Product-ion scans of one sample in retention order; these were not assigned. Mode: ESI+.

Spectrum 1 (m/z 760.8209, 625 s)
226.9470:1.00
216.9220:0.66
200.9497:0.30
158.9598:0.29
218.9242:0.21
352.8988:0.11
422.8906:0.11
284.9138:0.09
404.9237:0.09
354.9013:0.08
548.8538:0.08
294.9309:0.08
540.8442:0.07
362.9264:0.06

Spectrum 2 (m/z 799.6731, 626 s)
226.9497:1.00
799.6774:0.48
797.6594:0.17
184.0776:0.10
797.6099:0.10
200.9485:0.10
521.4611:0.10
195.0991:0.09
270.9749:0.09
256.9482:0.08
571.4698:0.07
228.9480:0.07
362.9166:0.07
326.9060:0.07

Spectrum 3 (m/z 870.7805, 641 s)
226.9526:1.00
430.9145:0.20
799.6884:0.17
362.9246:0.16
158.9619:0.15
800.6980:0.13
200.9480:0.13
362.8994:0.10
227.9560:0.09
867.7289:0.08
294.9412:0.07
216.9305:0.07
615.5107:0.07
270.9845:0.06

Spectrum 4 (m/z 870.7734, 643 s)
226.9493:1.00
430.9164:0.17
800.6766:0.15
158.9622:0.13
362.9229:0.12
799.6901:0.10
270.9749:0.10
336.9188:0.09
294.9422:0.08
498.8907:0.07
200.9510:0.07
801.6783:0.07
799.6000:0.07
472.9067:0.07

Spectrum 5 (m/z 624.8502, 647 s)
622.0356:1.00
226.9492:0.24
621.9708:0.23
623.0338:0.23
540.0040:0.20
216.9215:0.18
158.9676:0.12
393.9676:0.11
475.9917:0.07
557.9999:0.07
477.9976:0.07
455.9848:0.06
541.0125:0.06
176.0647:0.05

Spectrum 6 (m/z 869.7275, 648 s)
226.9499:1.00
362.9216:0.26
869.7271:0.23
158.9615:0.16
799.6848:0.16
799.6318:0.13
270.9766:0.11
135.0002:0.10
800.6671:0.08
430.9044:0.08
312.0493:0.08
615.4935:0.07
797.6736:0.07
472.9072:0.07

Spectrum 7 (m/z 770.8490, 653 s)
226.9497:1.00
158.9628:0.17
362.9197:0.12
430.9168:0.11
294.9338:0.09
227.9528:0.05
298.0241:0.02

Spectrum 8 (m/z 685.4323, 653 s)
685.4321:1.00
226.9599:0.13
619.5216:0.08
226.9411:0.08
216.9231:0.07
158.9340:0.05
158.9656:0.05
506.3178:0.05
280.9950:0.05
347.0146:0.05

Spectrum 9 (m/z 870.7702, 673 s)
226.9502:1.00
362.9144:0.25
430.9076:0.13
800.6008:0.13
800.6867:0.13
321.2394:0.11
543.4557:0.11
799.6848:0.10
430.8644:0.09
158.9673:0.09
158.9480:0.09
587.4648:0.08
867.7192:0.08
507.4445:0.07

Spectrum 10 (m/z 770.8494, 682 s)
226.9492:1.00
362.9272:0.16
158.9643:0.16
430.9107:0.10
294.9392:0.10
227.9552:0.05
363.9037:0.02

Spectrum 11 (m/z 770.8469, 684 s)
226.9502:1.00
362.9200:0.12
158.9608:0.11
294.9314:0.08
430.9012:0.04
228.9540:0.03
227.9454:0.02
159.9710:0.02

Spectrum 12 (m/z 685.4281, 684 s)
685.4280:1.00
226.9470:0.07
158.9596:0.06
243.8783:0.05
318.2055:0.05
342.2113:0.04

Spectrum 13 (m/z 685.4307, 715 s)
685.4365:1.00
226.9545:0.13
158.9666:0.10
213.0126:0.09
416.9330:0.07
617.4899:0.06
176.0681:0.06
414.9012:0.06
243.9393:0.05

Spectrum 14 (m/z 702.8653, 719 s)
226.9506:1.00
158.9646:0.24
362.9258:0.10
294.9386:0.05
430.9157:0.03
228.9480:0.02
294.8917:0.02

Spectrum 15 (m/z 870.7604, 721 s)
226.9512:1.00
362.9114:0.25
430.9086:0.18
158.9623:0.15
200.9462:0.09
294.9394:0.09
256.9534:0.07
566.8777:0.07
243.9495:0.07
227.9388:0.06
293.2046:0.06
537.7000:0.06
294.9060:0.06
397.9702:0.05

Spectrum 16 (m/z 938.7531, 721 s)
226.9488:1.00
362.9256:0.29
158.9664:0.24
430.9044:0.20
392.8748:0.10
869.7698:0.08
870.7542:0.07
336.9214:0.07
472.9125:0.07
257.9679:0.06
294.9588:0.06
431.9182:0.06
324.7973:0.05
936.5798:0.05

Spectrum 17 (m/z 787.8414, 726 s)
226.9503:1.00
158.9631:0.31
243.9416:0.27
294.9375:0.19
200.9522:0.11
379.9139:0.11
184.0694:0.11
447.9019:0.11
243.8988:0.08
362.9285:0.08
270.9724:0.07
311.9243:0.07
107.9641:0.07
336.9160:0.07

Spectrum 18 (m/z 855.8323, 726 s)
226.9508:1.00
158.9631:0.25
243.9356:0.22
379.9195:0.20
362.9270:0.17
200.9517:0.13
447.9040:0.13
430.9220:0.10
226.9119:0.10
270.9755:0.10
311.9319:0.10
294.9287:0.09
404.9188:0.08
362.8749:0.08

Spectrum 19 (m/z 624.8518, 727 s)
622.0297:1.00
226.9484:0.24
200.9574:0.21
216.9260:0.18
158.9638:0.13
623.0162:0.12
540.0079:0.11
539.9888:0.10
477.9891:0.07
621.9039:0.07
558.0221:0.06
393.9688:0.05
455.9727:0.05
148.0220:0.04

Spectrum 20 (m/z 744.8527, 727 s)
200.9515:1.00
226.9526:0.29
336.9271:0.19
134.9982:0.11
270.9726:0.10
447.9011:0.09
158.9602:0.09
184.0634:0.07
404.8929:0.06
362.9087:0.05
268.9458:0.05
337.9131:0.04
243.9465:0.04
336.1144:0.04

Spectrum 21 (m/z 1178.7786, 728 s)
226.9518:1.00
430.9093:0.29
566.8895:0.25
362.9285:0.21
498.9067:0.18
158.9631:0.11
226.9047:0.10
634.8902:0.09
634.8475:0.09
362.8707:0.08
404.9240:0.07
498.8629:0.07
135.0038:0.07
838.8178:0.07

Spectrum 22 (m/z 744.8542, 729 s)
200.9499:1.00
336.9236:0.50
226.9491:0.39
270.9795:0.19
404.9157:0.16
184.0724:0.15
338.9297:0.09
268.9357:0.07
362.9160:0.06
227.9544:0.06
404.8528:0.05
175.9537:0.05
430.9025:0.05
134.9992:0.05

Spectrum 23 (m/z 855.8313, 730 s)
226.9500:1.00
158.9651:0.25
243.9437:0.19
362.9087:0.17
447.8926:0.14
378.9194:0.14
200.9525:0.13
216.9185:0.10
244.9683:0.07
430.9114:0.07
310.9301:0.07
379.9145:0.07
310.8985:0.06
514.9076:0.06

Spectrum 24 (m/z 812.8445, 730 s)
200.9511:1.00
184.0716:0.85
336.9211:0.62
226.9494:0.61
472.9019:0.44
404.9164:0.20
270.9745:0.14
540.8623:0.13
200.9046:0.11
352.8807:0.10
294.9453:0.09
472.7969:0.09
201.9600:0.09
268.9279:0.08

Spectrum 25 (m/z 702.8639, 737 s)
226.9506:1.00
158.9637:0.20
362.9267:0.12
430.9138:0.05
227.9489:0.04
294.9386:0.04

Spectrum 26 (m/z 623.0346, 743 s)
623.0339:1.00
540.0055:0.95
477.9871:0.40
393.9649:0.27
558.0157:0.26
475.9900:0.21
455.9926:0.20
415.9708:0.17
413.9734:0.16
331.9510:0.13
289.9409:0.12
269.9389:0.11
351.9619:0.10
457.9715:0.09

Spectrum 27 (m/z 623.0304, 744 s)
623.0311:1.00
540.0051:0.85
477.9860:0.36
558.0200:0.33
475.9951:0.25
393.9697:0.21
455.9876:0.19
415.9746:0.17
331.9515:0.16
413.9706:0.14
541.0133:0.12
351.9547:0.09
204.9736:0.07
414.9691:0.06

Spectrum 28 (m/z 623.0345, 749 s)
623.0319:1.00
540.0074:0.93
477.9933:0.43
558.0197:0.38
475.9934:0.27
393.9687:0.22
455.9893:0.21
415.9708:0.16
541.0045:0.15
331.9516:0.14
413.9797:0.11
351.9536:0.11
289.9438:0.08
287.9484:0.07

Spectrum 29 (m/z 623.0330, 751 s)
623.0317:1.00
540.0043:0.97
477.9885:0.33
558.0201:0.30
413.9793:0.22
455.9877:0.22
475.9881:0.20
393.9645:0.16
415.9711:0.15
541.0082:0.14
351.9568:0.09
331.9486:0.09
289.9431:0.06
457.9817:0.06

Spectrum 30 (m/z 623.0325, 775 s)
540.0059:1.00
623.0315:0.85
477.9865:0.36
558.0165:0.34
475.9915:0.23
393.9691:0.21
455.9874:0.20
413.9771:0.16
415.9699:0.13
541.0062:0.13
331.9528:0.10
351.9577:0.10
457.9832:0.07
290.9266:0.07

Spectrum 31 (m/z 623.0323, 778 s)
540.0063:1.00
623.0299:0.91
477.9897:0.46
558.0174:0.35
475.9940:0.27
393.9697:0.26
455.9857:0.24
413.9788:0.19
415.9746:0.14
541.0071:0.13
331.9521:0.13
351.9589:0.10
289.9440:0.09
269.9401:0.08

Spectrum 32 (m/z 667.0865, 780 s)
622.0286:1.00
540.0090:0.20
623.0482:0.16
622.9946:0.06
331.8253:0.06
447.8286:0.05
621.8117:0.05
176.9684:0.05
590.6166:0.05
231.1013:0.04

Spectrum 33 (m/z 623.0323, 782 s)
540.0069:1.00
623.0312:0.91
558.0178:0.37
477.9886:0.36
393.9702:0.25
475.9948:0.23
455.9864:0.19
331.9529:0.15
413.9779:0.15
541.0084:0.15
415.9699:0.12
351.9575:0.10
457.9786:0.07
478.9845:0.06

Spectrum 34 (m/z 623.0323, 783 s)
540.0038:1.00
623.0321:0.99
477.9891:0.41
558.0155:0.36
455.9856:0.22
393.9678:0.22
475.9899:0.21
415.9683:0.18
331.9508:0.13
413.9768:0.12
541.0052:0.12
289.9421:0.08
351.9574:0.08
457.9810:0.06

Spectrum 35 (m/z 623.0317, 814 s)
540.0079:1.00
623.0309:0.93
477.9898:0.39
558.0189:0.30
393.9723:0.23
475.9927:0.21
455.9867:0.18
413.9782:0.16
331.9547:0.13
541.0067:0.13
415.9700:0.12
351.9568:0.07
289.9423:0.07
457.9783:0.07

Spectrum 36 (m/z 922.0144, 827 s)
922.0175:1.00
621.9945:0.05
677.9474:0.05

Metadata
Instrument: maXis
Run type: blank
Method: positive mode LC-MS/MS, maXis
Title: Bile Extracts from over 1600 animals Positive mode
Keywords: Bile Acids, Animals, Bile Salts
MassIVE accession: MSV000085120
